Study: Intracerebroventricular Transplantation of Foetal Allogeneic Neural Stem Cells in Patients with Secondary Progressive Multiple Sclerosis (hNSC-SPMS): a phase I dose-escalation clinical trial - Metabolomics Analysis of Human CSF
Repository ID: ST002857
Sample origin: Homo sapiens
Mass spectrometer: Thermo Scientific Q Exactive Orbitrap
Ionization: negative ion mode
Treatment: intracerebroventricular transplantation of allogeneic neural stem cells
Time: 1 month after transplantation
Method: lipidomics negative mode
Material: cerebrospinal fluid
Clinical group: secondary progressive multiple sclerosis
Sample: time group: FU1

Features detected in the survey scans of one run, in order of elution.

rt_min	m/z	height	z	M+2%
3.05	165.2605	1.2e5	-	-
3.05	657.1414	1.1e5	-	-
3.05	415.0924	1.0e5	-	-
3.05	389.0946	1.0e5	1	-
3.05	658.1401	1.0e5	1	-
3.05	539.0929	9.5e4	-	-
3.05	148.8181	7.3e4	-	-
3.05	149.1977	6.8e4	-	-
3.05	1207.2524	6.7e4	1	83
3.05	404.0932	5.8e4	-	-
3.05	563.1299	5.5e4	-	-
3.05	681.1493	4.9e4	-	-
3.05	657.0672	4.3e4	-	-
3.05	522.3398	4.0e4	-	-
3.05	1206.2634	3.7e4	-	-
3.05	211.0635	3.6e4	-	-
3.05	566.0178	3.0e4	-	-
3.05	221.1293	2.9e4	-	-
3.06	1343.2053	1.2e5	1	106
3.06	831.0829	8.5e4	1	-
3.06	717.1050	8.0e4	1	-
3.06	641.1072	7.4e4	1	62
3.06	492.9955	6.9e4	-	-
3.06	754.1023	4.6e4	-	-
3.06	642.0146	3.2e4	-	-
3.06	242.0608	2.9e4	-	-
3.07	297.2800	4.2e4	-	-
3.08	411.3483	3.3e4	-	-
3.08	687.1720	3.2e4	-	-
3.08	882.0832	2.9e4	-	-
3.09	390.3127	9.3e4	-	-
3.09	164.0821	4.9e4	-	-
3.10	283.1665	9.2e4	-	-
3.10	222.1245	3.8e4	-	-
3.10	870.1686	2.7e4	-	-
3.11	645.1312	4.9e4	-	-
3.11	836.1328	1.7e4	-	-
3.11	167.0437	3.2e4	-	-
3.11	478.2523	1.7e4	-	-
3.12	715.1263	3.7e4	1	-
3.12	224.1287	2.6e4	-	-
3.12	433.0667	1.8e4	-	-
3.13	723.1234	9.2e4	1	-
3.13	750.1439	7.0e4	-	-
3.13	749.1392	6.2e4	-	-
3.13	367.3584	4.3e4	-	-
3.13	686.1501	3.8e4	-	-
3.13	729.0879	3.1e4	-	-
3.13	896.1902	2.5e4	1	89
3.13	176.0822	2.4e4	-	-
3.13	922.1335	2.2e4	-	-
3.13	262.1561	2.0e4	-	-
3.13	689.1119	2.0e4	-	-
3.14	721.1274	7.9e4	1	-
3.14	685.1487	4.3e4	-	-
3.14	387.0613	4.2e4	-	-
3.14	687.1484	3.5e4	-	-
3.14	646.1312	2.2e4	-	-
3.14	845.1813	1.8e4	-	-
3.14	690.1431	1.2e4	-	-
3.14	625.1490	1.1e5	1	39
3.14	463.0597	4.5e4	-	-
3.14	327.0942	4.3e4	-	-
3.14	688.1460	3.8e4	-	-
3.14	954.1238	3.6e4	-	-
3.14	953.1237	3.6e4	-	-
3.14	661.1255	3.6e4	1	77
3.14	869.1677	2.1e4	-	-
3.14	208.1086	1.8e4	-	-
3.15	817.2130	3.1e4	1	-
3.15	915.5999	2.9e4	-	-
3.15	236.1402	2.7e4	-	-
3.15	841.2239	2.0e4	-	-
3.16	801.1241	6.0e4	1	-
3.16	670.1755	4.1e4	-	-
3.16	887.1123	2.0e4	-	-
3.16	657.1582	1.9e4	-	-
3.17	862.0910	1.8e4	-	-
3.17	923.1328	1.7e4	-	-
3.17	205.0976	1.5e4	-	-
3.18	761.1505	6.4e4	1	68
3.18	921.1330	3.0e4	-	-
3.18	180.1023	2.5e4	-	-
3.18	573.1090	1.3e4	-	-
3.19	642.0154	1.4e4	-	-
3.20	425.3638	4.2e4	-	-
3.20	955.1227	3.4e4	-	-
3.20	653.1440	3.1e4	1	-
3.20	818.5922	4.1e4	1	-
3.20	522.1026	1.8e4	-	-
3.20	271.2282	1.2e4	-	-
3.21	647.1310	1.9e4	-	-
3.21	609.1541	1.4e4	-	-
3.21	161.0711	1.4e4	-	-
3.22	790.1448	1.0e5	1	40
3.22	789.1458	8.6e4	-	-
3.22	325.3113	2.5e4	-	-
3.22	204.1139	1.8e4	-	-
3.22	863.0795	1.5e4	-	-
3.22	857.0936	8.8e4	1	96
